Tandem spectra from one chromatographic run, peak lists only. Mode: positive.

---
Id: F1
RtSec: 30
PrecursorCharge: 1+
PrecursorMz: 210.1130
mz: [113.964,136.077,146.097,150.055,164.070,164.107,192.066,192.102,193.134,210.111]
intensity: [0.12,0.07,0.08,0.07,0.20,1.00,0.07,0.23,0.21,0.54]

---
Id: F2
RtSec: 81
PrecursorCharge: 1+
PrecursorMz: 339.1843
mz: [84.082,102.092,158.154,159.157,181.035,193.035,194.038,249.097,250.100,339.184]
intensity: [0.04,0.06,0.22,0.14,0.05,0.05,0.06,0.37,1.00,0.71]

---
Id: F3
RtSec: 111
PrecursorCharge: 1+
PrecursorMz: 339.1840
mz: [69.070,102.092,158.154,159.158,181.034,182.038,193.034,249.097,250.100,339.185]
intensity: [0.03,0.07,0.19,0.16,0.04,0.03,0.03,0.40,1.00,0.75]

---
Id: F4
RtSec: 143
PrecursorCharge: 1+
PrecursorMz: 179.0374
mz: [91.055,105.070,109.065,119.049,119.086,133.066,133.102,151.075,155.975,179.037]
intensity: [0.10,0.07,0.21,0.12,0.08,0.08,0.09,0.11,0.08,1.00]

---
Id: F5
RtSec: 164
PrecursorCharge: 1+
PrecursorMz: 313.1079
mz: [120.081,121.065,123.044,149.060,165.055,166.087,177.092,203.108,295.097,313.107]
intensity: [0.28,0.02,0.03,1.00,0.11,0.03,0.02,0.03,0.08,0.20]

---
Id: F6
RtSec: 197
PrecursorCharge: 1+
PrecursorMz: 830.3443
mz: [70.066,124.076,138.091,180.102,303.171,347.161,403.096,406.411,566.010,812.329]
intensity: [0.04,0.11,0.02,1.00,0.32,0.02,0.07,0.02,0.02,0.02]

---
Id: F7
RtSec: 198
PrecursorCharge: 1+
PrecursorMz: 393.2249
mz: [60.989,70.066,86.097,101.131,142.071,148.079,176.897,263.248,375.215,393.228]
intensity: [0.04,0.11,0.08,0.05,0.05,0.04,0.05,0.05,0.13,1.00]

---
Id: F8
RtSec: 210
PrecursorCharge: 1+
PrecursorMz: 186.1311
mz: [61.011,62.990,75.027,77.006,79.022,93.037,95.016,107.053,145.104,163.115]
intensity: [0.36,0.10,0.22,0.12,0.45,0.49,0.23,0.09,0.25,1.00]

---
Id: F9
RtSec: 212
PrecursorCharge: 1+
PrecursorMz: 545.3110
mz: [166.088,180.103,271.145,297.160,298.168,406.214,420.227,421.185,421.237,545.312]
intensity: [0.09,0.11,0.42,0.55,0.10,0.12,0.18,0.09,1.00,0.35]

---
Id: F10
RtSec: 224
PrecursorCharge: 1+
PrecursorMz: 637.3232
mz: [124.076,168.066,180.102,303.171,343.166,344.174,347.161]
intensity: [0.05,0.05,1.00,0.22,0.03,0.03,0.27]

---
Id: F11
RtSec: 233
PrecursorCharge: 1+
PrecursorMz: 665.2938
mz: [86.098,146.058,184.074,202.084,325.152,363.132,457.197,665.297]
intensity: [0.03,0.02,0.02,0.26,0.16,1.00,0.04,0.03]

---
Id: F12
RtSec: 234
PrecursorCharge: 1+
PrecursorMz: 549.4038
mz: [70.066,117.099,158.093,175.120,180.102,223.813,299.176,300.183,387.788,549.405]
intensity: [0.07,0.04,0.14,0.18,0.13,0.05,0.07,0.13,0.06,1.00]

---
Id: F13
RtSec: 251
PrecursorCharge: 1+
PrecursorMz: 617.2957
mz: [148.076,166.086,241.135,273.160,283.145,291.171,301.155,309.967,310.001,313.154]
intensity: [1.00,0.48,0.03,0.07,0.05,0.09,0.23,0.02,0.03,0.03]

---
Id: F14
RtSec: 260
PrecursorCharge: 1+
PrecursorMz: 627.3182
mz: [180.102,232.097,246.113,253.097,272.129,290.139,303.171,307.144,325.155,502.234]
intensity: [0.35,0.16,0.11,0.12,0.35,0.26,0.09,0.27,1.00,0.41]

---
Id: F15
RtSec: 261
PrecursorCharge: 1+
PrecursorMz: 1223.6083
mz: [329.118,347.129,359.129,365.139,379.152,508.211,593.505,631.278,775.453,927.896]
intensity: [0.35,1.00,0.07,0.28,0.06,0.08,0.06,0.16,0.05,0.07]

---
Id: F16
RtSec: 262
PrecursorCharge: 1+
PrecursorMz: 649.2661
mz: [180.102,202.084,325.152,345.090,347.137,357.090,363.101,365.116,399.101,649.270]
intensity: [0.14,0.24,0.17,0.11,1.00,0.07,0.21,0.19,0.19,0.08]

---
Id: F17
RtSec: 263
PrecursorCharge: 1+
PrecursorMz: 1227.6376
mz: [329.118,347.128,348.132,349.144,359.129,365.138,367.154,385.143,508.211,633.292]
intensity: [0.23,1.00,0.13,0.50,0.11,0.19,0.11,0.07,0.13,0.09]

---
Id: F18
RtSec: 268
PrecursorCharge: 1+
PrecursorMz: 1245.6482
mz: [146.058,148.074,202.084,313.152,314.155,315.168,325.153,327.168,365.116,617.331]
intensity: [0.08,0.08,1.00,0.70,0.09,0.48,0.28,0.11,0.16,0.13]

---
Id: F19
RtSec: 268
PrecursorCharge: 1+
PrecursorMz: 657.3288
mz: [124.076,180.102,216.140,232.097,274.144,276.161,395.198,441.203,532.246,534.263]
intensity: [0.12,0.11,0.08,0.11,1.00,0.24,0.16,0.10,0.10,0.23]

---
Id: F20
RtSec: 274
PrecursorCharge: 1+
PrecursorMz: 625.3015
mz: [160.112,162.128,176.108,188.107,227.082,273.162,274.144,297.162,301.155,325.155]
intensity: [0.14,0.03,0.04,0.03,0.03,0.05,0.03,0.03,1.00,0.53]

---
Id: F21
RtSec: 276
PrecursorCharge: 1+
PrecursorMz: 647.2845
mz: [86.097,146.060,153.149,202.084,313.153,325.154,345.123,347.138,416.654,469.164]
intensity: [0.08,0.08,0.07,0.59,0.17,0.28,1.00,0.34,0.07,0.08]

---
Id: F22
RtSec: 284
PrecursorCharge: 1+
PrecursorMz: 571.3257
mz: [146.058,188.069,202.084,281.163,310.031,313.152,323.173,325.153,446.243,571.323]
intensity: [0.27,0.03,1.00,0.10,0.03,0.99,0.04,0.60,0.06,0.19]

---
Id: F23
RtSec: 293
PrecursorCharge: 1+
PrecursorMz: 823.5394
mz: [100.028,193.850,314.195,327.063,367.370,395.229,413.237,431.249,449.257,467.270]
intensity: [0.05,0.06,0.06,0.05,0.06,0.11,0.49,0.83,1.00,0.09]

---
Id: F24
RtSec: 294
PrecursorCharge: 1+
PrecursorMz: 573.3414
mz: [146.058,148.074,184.073,202.084,281.163,315.168,327.168,573.341]
intensity: [0.18,0.24,0.02,1.00,0.05,0.65,0.33,0.13]

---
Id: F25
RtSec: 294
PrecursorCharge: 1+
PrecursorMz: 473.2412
mz: [80.949,437.264,473.242]
intensity: [1.00,0.15,0.07]

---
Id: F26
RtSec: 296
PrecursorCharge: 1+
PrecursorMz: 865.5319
mz: [80.949,437.264,473.241,473.323]
intensity: [1.00,0.20,0.48,0.45]

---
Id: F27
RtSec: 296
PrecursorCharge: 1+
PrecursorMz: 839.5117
mz: [90.112,184.193,185.181,272.811,409.184,411.199,427.193,429.209,522.348,538.744]
intensity: [0.05,0.04,0.05,0.05,0.16,1.00,0.15,0.68,0.05,0.05]

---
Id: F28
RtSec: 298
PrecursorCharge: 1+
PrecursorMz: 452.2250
mz: [53.929,81.071,130.016,280.265,311.260,333.129,335.146,411.199,412.095,429.208]
intensity: [0.05,0.08,0.06,0.08,0.38,0.09,0.15,0.65,0.08,1.00]

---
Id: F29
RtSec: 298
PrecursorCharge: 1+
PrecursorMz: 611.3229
mz: [180.102,214.123,218.081,232.097,274.144,275.151,303.171,309.160,393.181,486.239]
intensity: [0.25,0.05,0.04,0.23,1.00,0.05,0.08,0.13,0.10,0.47]

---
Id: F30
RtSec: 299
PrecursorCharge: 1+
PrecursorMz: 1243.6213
mz: [146.058,202.084,217.072,281.162,325.153,331.143,510.145,633.303,860.902,1034.760]
intensity: [0.11,1.00,0.04,0.06,0.45,0.44,0.04,0.13,0.04,0.04]

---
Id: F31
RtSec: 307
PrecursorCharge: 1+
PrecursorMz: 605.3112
mz: [88.050,146.058,148.114,281.164,347.137,511.906,548.578]
intensity: [0.03,0.35,0.03,0.25,1.00,0.04,0.05]

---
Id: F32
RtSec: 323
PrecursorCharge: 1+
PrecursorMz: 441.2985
mz: [81.071,93.070,95.086,107.086,109.102,121.102,133.102,135.117,189.165,441.297]
intensity: [0.11,0.09,0.21,0.09,0.22,0.12,0.12,0.11,0.09,1.00]

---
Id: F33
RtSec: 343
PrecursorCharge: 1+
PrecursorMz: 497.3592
mz: [203.022,339.166,410.822,413.199,415.215,433.265,451.235,469.249,479.351,497.365]
intensity: [0.15,0.09,0.08,0.17,0.29,0.14,0.10,0.19,0.09,1.00]

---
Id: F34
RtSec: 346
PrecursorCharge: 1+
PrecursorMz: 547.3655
mz: [78.021,127.965,180.103,255.149,547.360]
intensity: [0.05,0.06,0.24,1.00,0.36]

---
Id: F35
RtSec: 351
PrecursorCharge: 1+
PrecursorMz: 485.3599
mz: [50.834,136.678,207.331,321.277,322.281,485.364]
intensity: [0.04,0.06,0.05,0.10,0.13,1.00]

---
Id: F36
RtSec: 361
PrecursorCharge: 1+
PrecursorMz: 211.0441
mz: [52.905,119.957,137.968,151.012,152.007,168.078]
intensity: [0.05,0.69,0.29,0.11,1.00,0.16]

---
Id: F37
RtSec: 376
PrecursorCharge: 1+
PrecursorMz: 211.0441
mz: [119.957,137.968,151.070,152.007,168.077,169.081,169.985,187.995]
intensity: [1.00,0.32,0.06,0.85,0.16,0.10,0.08,0.14]

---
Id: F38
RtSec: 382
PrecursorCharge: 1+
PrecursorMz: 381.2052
mz: [116.972,158.995,173.011,174.990,177.006,189.006,203.022,299.152,317.163,335.173]
intensity: [0.31,0.19,0.35,0.60,0.25,0.64,0.23,0.33,1.00,0.52]

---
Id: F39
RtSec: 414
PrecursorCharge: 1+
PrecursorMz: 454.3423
mz: [172.050,256.821,320.146,413.266,454.342]
intensity: [0.14,0.07,0.09,0.17,1.00]

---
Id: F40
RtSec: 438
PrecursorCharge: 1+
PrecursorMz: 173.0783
mz: [58.910,64.901,87.020,90.904,130.025,131.065,131.931,141.866,149.941,173.079]
intensity: [0.03,0.03,0.16,0.03,0.08,0.08,0.06,0.03,0.13,1.00]

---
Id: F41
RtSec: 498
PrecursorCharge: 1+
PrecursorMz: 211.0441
mz: [151.012,152.007,168.078,170.030]
intensity: [0.10,1.00,0.13,0.08]

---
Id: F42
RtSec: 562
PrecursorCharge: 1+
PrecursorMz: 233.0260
mz: [64.884,83.061,87.978,104.009,105.004,147.015,150.067]
intensity: [0.04,0.08,0.60,1.00,0.15,0.35,0.15]

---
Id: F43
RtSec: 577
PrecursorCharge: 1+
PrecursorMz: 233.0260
mz: [56.943,71.104,83.061,87.978,103.977,104.009,105.004,147.014,150.067,226.183]
intensity: [0.03,0.05,0.06,0.57,0.04,1.00,0.13,0.20,0.12,0.04]

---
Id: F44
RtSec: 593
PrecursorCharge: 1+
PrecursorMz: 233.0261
mz: [87.978,104.009,105.004,109.911,147.014,150.067,175.099,224.136]
intensity: [0.60,1.00,0.14,0.05,0.29,0.13,0.05,0.05]

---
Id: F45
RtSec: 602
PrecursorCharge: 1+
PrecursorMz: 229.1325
mz: [106.041,147.067,147.079,149.083,161.082,175.989,176.009,187.098,188.093,188.107]
intensity: [0.17,0.40,0.11,0.06,0.08,0.07,0.09,0.35,0.18,1.00]

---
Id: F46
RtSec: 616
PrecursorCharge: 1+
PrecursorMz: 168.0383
mz: [125.083,126.080,126.087,143.003]
intensity: [0.90,0.15,1.00,0.05]

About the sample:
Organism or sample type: Homo sapiens
MS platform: Q Exactive
Time: visit T1
Treatment: anti-inflammatory diet
Material: feces
Extract: methanol-water (1:1)
Clinical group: rheumatoid arthritis
Method: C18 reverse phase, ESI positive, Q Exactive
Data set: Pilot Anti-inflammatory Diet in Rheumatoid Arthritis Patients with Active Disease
